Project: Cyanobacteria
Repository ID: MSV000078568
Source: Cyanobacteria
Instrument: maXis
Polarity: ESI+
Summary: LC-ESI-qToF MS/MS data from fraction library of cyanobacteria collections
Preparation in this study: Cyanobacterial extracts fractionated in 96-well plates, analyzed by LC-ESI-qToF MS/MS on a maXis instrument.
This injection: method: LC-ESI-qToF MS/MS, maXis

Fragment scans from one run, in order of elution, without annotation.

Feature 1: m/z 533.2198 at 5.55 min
peak_mz:
113.061 140.039 171.104 172.113 193.090 197.188 197.216 247.167 275.168 279.189 280.209 283.154 301.166 322.224 323.144 324.221 331.147 380.270 391.120 392.096 407.175 421.258 426.064 434.286 491.231 530.289 531.206 533.221
RA:
35 29 34 26 33 66 31 31 32 87 37 42 37 27 100 29 42 26 31 26 29 32 28 29 27 28 41 79

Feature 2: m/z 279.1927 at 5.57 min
peak_mz:
91.052 105.068 109.098 111.082 123.080 133.134 137.131 162.096 165.904 181.140 182.157 193.159 195.142 197.049 209.157 221.079 221.114 223.179 226.000 235.173 239.068 243.209 247.107 253.075 254.067 273.286 277.216 279.194
RA:
3 3 3 6 4 4 3 6 3 3 4 4 3 3 4 4 4 5 3 3 4 3 3 3 3 4 13 100

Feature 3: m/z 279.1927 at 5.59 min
peak_mz:
76.050 97.027 99.080 111.082 119.084 123.120 134.107 137.136 145.100 151.153 159.121 163.111 164.154 174.135 177.129 179.145 187.151 192.104 193.212 198.159 217.196 223.171 235.201 241.199 243.172 246.210 277.215 279.193
RA:
5 5 5 5 4 10 5 5 14 5 5 8 5 5 5 8 5 4 5 5 7 5 7 5 5 6 24 100

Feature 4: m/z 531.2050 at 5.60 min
peak_mz:
113.054 171.102 175.082 179.186 191.145 197.051 245.174 273.075 303.147 304.150 313.052 331.140 367.287 402.219 403.225 404.147 414.221 416.232 429.223 433.100 487.216 488.219 489.248 528.323 529.107 529.283 529.312 531.204
RA:
5 13 6 10 5 5 6 5 6 11 5 6 5 7 8 13 5 7 9 7 39 17 5 10 5 7 7 100

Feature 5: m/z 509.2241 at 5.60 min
peak_mz:
122.095 131.025 145.072 163.050 165.108 166.029 170.998 171.068 177.060 183.056 184.044 196.172 249.151 269.037 278.038 301.214 313.189 322.835 365.231 375.245 376.239 381.921 410.245 414.132 436.237 506.370 507.290 509.224
RA:
6 6 6 8 17 13 8 6 7 14 9 10 6 10 7 6 6 7 7 20 11 7 10 7 7 6 12 100

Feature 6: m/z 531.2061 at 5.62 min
peak_mz:
109.111 153.088 197.194 245.160 303.150 304.148 329.225 331.140 348.131 376.078 386.127 388.202 400.200 402.221 403.227 404.143 405.145 414.224 419.768 429.228 430.225 431.239 445.179 487.215 488.220 489.218 528.348 531.205
RA:
2 3 2 2 3 2 2 2 3 2 2 2 2 8 2 8 3 3 2 8 3 2 2 20 6 4 2 100

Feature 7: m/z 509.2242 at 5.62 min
peak_mz:
97.100 129.998 140.050 164.106 165.110 166.032 167.031 171.050 183.090 184.044 185.044 197.174 211.053 223.188 227.082 228.085 237.107 269.039 314.063 339.187 351.181 362.221 375.229 376.232 407.090 491.219 492.214 509.225
RA:
4 2 4 4 4 11 3 2 2 10 3 2 6 2 3 2 4 4 5 3 4 5 6 3 2 2 4 100

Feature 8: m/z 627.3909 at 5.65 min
peak_mz:
207.101 277.215 317.209 318.213 319.214 332.216 333.174 351.182 627.389
RA:
4 4 100 29 7 4 19 10 8

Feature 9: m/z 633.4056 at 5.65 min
peak_mz:
211.115 237.170 238.155 293.247 317.209 318.212 319.215 323.214 331.162 334.173 335.217 337.202 339.190 339.250 340.194 340.255 341.198 342.155 377.272 399.206 443.396 451.183 493.320 509.834 516.271 544.318 551.987 589.753
RA:
7 10 8 8 73 82 18 12 8 10 8 13 100 22 16 7 10 8 8 7 7 7 8 8 7 8 8 7

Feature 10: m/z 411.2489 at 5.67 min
peak_mz:
116.113 122.095 150.091 183.967 185.059 186.046 195.106 205.143 207.097 211.077 233.059 247.114 275.145 308.190 311.164 317.205 328.229 329.221 333.228 335.220 339.216 351.191 354.180 383.159 408.948 409.240 409.292 411.251
RA:
8 5 6 6 8 6 15 6 6 8 6 6 6 6 5 9 5 6 5 9 7 6 6 6 9 15 46 100

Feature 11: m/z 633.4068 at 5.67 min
peak_mz:
181.017 207.046 215.063 219.885 269.106 273.096 295.231 317.206 318.213 319.180 319.212 321.232 333.172 334.183 335.216 339.191 340.195 341.201 343.128 351.181 362.217 363.254 365.140 369.194 421.206 457.134 614.409 631.401
RA:
7 9 8 7 8 7 8 75 45 16 19 9 8 7 12 100 31 13 7 13 8 10 8 7 7 7 8 7

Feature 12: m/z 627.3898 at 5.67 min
peak_mz:
317.208 318.213 332.219 333.173 335.218 351.185 627.389
RA:
100 17 5 8 4 5 11

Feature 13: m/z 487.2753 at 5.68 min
peak_mz:
128.986 138.052 151.109 153.066 159.088 191.069 203.044 239.059 259.200 277.211 302.172 317.211 319.195 325.258 328.092 333.137 333.168 339.200 342.232 365.144 393.166 407.240 408.244 450.676 478.314 485.330 485.369 487.275
RA:
9 8 10 6 11 8 8 7 7 7 7 12 7 9 8 7 13 8 7 9 7 9 7 8 9 7 8 100

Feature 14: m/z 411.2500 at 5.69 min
peak_mz:
105.070 139.042 144.095 149.139 203.209 207.098 208.101 223.069 229.072 241.069 241.140 267.172 294.182 297.135 315.189 317.214 323.243 335.219 351.231 351.286 352.185 360.303 373.274 408.227 408.831 409.240 409.292 411.251
RA:
7 7 7 7 7 12 9 7 8 8 7 8 9 8 8 10 8 25 8 7 8 8 8 7 8 17 74 100

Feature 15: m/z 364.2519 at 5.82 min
peak_mz:
68.993 133.069 135.051 147.114 155.089 157.100 183.117 185.095 193.146 197.132 199.155 211.120 215.150 231.140 250.110 250.261 277.218 284.127 285.215 299.196 314.000 320.273 339.344 351.181 361.229 362.239 362.353 364.252
RA:
22 28 25 21 20 31 21 31 20 20 24 23 20 23 26 19 28 20 23 39 22 27 21 20 41 77 19 100

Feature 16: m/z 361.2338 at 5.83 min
peak_mz:
100.109 130.072 135.072 151.114 155.086 163.075 169.818 181.097 185.137 189.085 190.097 195.173 197.155 203.112 230.127 238.139 245.109 271.129 272.137 275.096 281.180 313.136 317.199 318.176 333.184 341.213 359.220 361.235
RA:
6 5 4 5 5 5 6 5 5 11 8 5 5 5 11 5 5 72 15 5 6 5 6 9 5 13 25 100

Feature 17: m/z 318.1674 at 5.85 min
peak_mz:
119.084 131.083 135.072 135.117 141.127 143.085 145.104 155.114 167.104 169.100 170.109 171.113 173.137 187.111 189.098 203.144 205.117 217.161 220.183 231.143 234.130 235.175 239.180 241.202 283.205 286.139 301.215 318.168
RA:
2 3 1 2 4 2 2 2 2 3 2 2 2 3 2 2 3 4 1 2 2 2 2 2 3 3 5 100

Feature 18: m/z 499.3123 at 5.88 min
peak_mz:
131.091 141.098 145.103 162.020 172.119 177.084 177.129 179.180 203.044 231.112 236.123 251.141 258.143 280.192 295.124 310.209 310.269 320.223 323.218 324.160 329.183 334.122 358.164 405.213 429.244 481.356 497.274 499.312
RA:
8 8 9 7 7 7 7 8 7 7 7 7 7 8 6 17 6 8 6 6 37 6 6 6 7 7 14 100

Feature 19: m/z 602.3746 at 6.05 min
peak_mz:
149.086 166.122 169.103 180.143 194.054 207.028 210.150 226.147 230.116 232.124 237.078 248.123 251.153 259.210 263.181 272.179 282.182 283.208 291.165 309.243 362.193 363.197 364.208 365.223 375.223 440.258 475.285 602.376
RA:
7 7 6 7 7 6 6 7 12 9 7 36 6 7 7 6 8 7 6 7 79 15 6 7 7 7 13 100

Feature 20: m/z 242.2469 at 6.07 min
peak_mz:
97.001 122.035 140.020 147.037 152.067 154.997 157.016 165.026 171.123 171.978 172.179 183.174 184.096 188.098 193.104 195.073 197.099 201.187 203.138 204.163 205.200 209.110 219.083 221.200 223.066 227.172 235.023 242.247
RA:
8 6 6 8 7 8 5 7 5 8 7 6 5 5 9 6 6 17 6 6 8 7 7 6 7 7 6 100

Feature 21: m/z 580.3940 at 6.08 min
peak_mz:
145.100 147.078 167.094 184.134 210.147 211.149 225.125 237.142 257.195 271.096 277.152 294.208 296.117 297.245 301.143 302.149 302.196 310.760 335.192 345.180 373.191 380.145 413.185 420.197 480.065 514.324 542.619 550.235
RA:
8 8 9 8 100 38 8 8 9 8 9 9 8 8 29 7 7 7 8 7 8 8 8 8 8 7 9 8

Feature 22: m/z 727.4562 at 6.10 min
peak_mz:
183.061 235.203 258.108 272.011 310.237 337.141 343.230 365.223 365.256 374.139 376.198 385.234 387.254 389.265 390.267 391.167 395.244 400.388 441.274 447.197 449.160 452.016 500.979 562.790 714.431 724.606 725.265 727.456
RA:
10 7 9 10 7 7 10 15 8 8 10 8 9 12 10 8 9 7 9 8 9 7 7 11 9 8 8 100

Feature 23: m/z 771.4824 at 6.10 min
peak_mz:
111.038 173.047 189.024 273.184 313.170 328.059 343.190 348.910 360.065 379.170 398.181 401.237 405.285 429.262 430.016 432.140 433.175 443.082 443.178 492.189 523.300 534.201 563.304 566.777 569.281 702.359 716.353 771.488
RA:
9 9 8 9 8 8 8 10 8 9 8 8 9 8 9 8 8 9 10 9 8 10 8 8 8 11 8 100

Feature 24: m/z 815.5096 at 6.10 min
peak_mz:
209.041 217.122 245.118 269.186 282.125 293.097 296.155 301.149 311.164 321.193 350.197 360.269 375.156 377.262 385.222 387.254 403.179 413.221 421.091 450.287 455.293 463.281 539.273 672.869 685.326 798.404 812.457 815.511
RA:
8 8 7 8 8 8 10 9 8 7 9 7 8 10 9 10 8 8 8 8 11 10 9 7 7 8 7 100

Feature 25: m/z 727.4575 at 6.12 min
peak_mz:
123.036 171.071 223.170 235.136 247.208 249.151 310.104 315.253 325.139 336.188 337.239 341.191 359.133 364.258 368.127 373.197 381.132 386.219 389.201 427.239 470.239 537.283 628.414 638.261 642.361 724.398 725.433 727.462
RA:
8 6 8 6 6 6 7 7 7 7 6 6 6 6 6 7 6 7 6 6 7 7 6 6 7 6 7 100

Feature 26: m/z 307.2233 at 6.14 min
peak_mz:
93.069 107.085 110.103 121.094 146.102 147.119 149.027 149.134 169.121 180.100 199.116 224.126 225.041 225.122 247.900 250.183 250.218 250.747 265.227 267.133 268.063 279.221 285.145 290.154 305.155 305.204 305.242 307.224
RA:
6 9 7 6 7 6 6 7 8 8 7 6 6 6 6 6 7 6 6 6 6 9 9 6 32 7 13 100

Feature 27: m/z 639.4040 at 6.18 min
peak_mz:
126.985 128.039 145.031 175.148 191.068 203.144 205.117 224.260 297.094 301.142 302.139 303.131 303.156 319.223 336.841 355.191 359.139 359.216 360.225 361.236 362.134 363.253 364.256 400.193 579.247 582.300 637.351 639.410
RA:
6 7 6 7 10 7 7 6 6 13 7 6 7 10 7 7 16 17 16 13 7 38 26 6 8 6 7 100

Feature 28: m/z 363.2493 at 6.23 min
peak_mz:
119.090 121.024 128.064 142.152 146.104 151.078 153.018 167.142 178.084 189.134 205.117 235.127 237.148 255.175 260.210 265.197 273.148 275.163 276.168 283.088 286.309 301.214 315.194 343.222 344.230 345.228 361.234 363.249
RA:
4 4 4 3 3 4 4 4 5 4 3 3 4 4 4 4 6 8 4 4 4 6 11 5 4 4 44 100

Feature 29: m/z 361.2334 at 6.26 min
peak_mz:
93.067 125.093 129.068 139.042 148.118 151.036 163.007 171.131 173.095 191.066 205.081 207.129 217.079 236.165 254.162 256.172 260.223 265.188 273.146 275.164 279.194 299.202 317.203 341.209 346.238 359.218 359.271 361.235
RA:
6 6 5 7 6 13 6 5 6 6 6 5 6 6 6 8 6 5 11 14 6 7 6 8 6 6 5 100

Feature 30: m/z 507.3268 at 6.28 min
peak_mz:
105.072 152.112 158.974 163.076 163.147 189.107 197.932 231.170 238.216 245.081 249.071 250.180 265.158 270.150 279.197 286.181 346.213 355.244 359.171 382.220 383.697 398.145 421.224 428.211 504.241 504.277 505.529 507.331
RA:
8 7 7 9 7 7 6 7 6 9 8 12 9 7 8 7 6 8 6 6 10 6 18 7 7 6 6 100
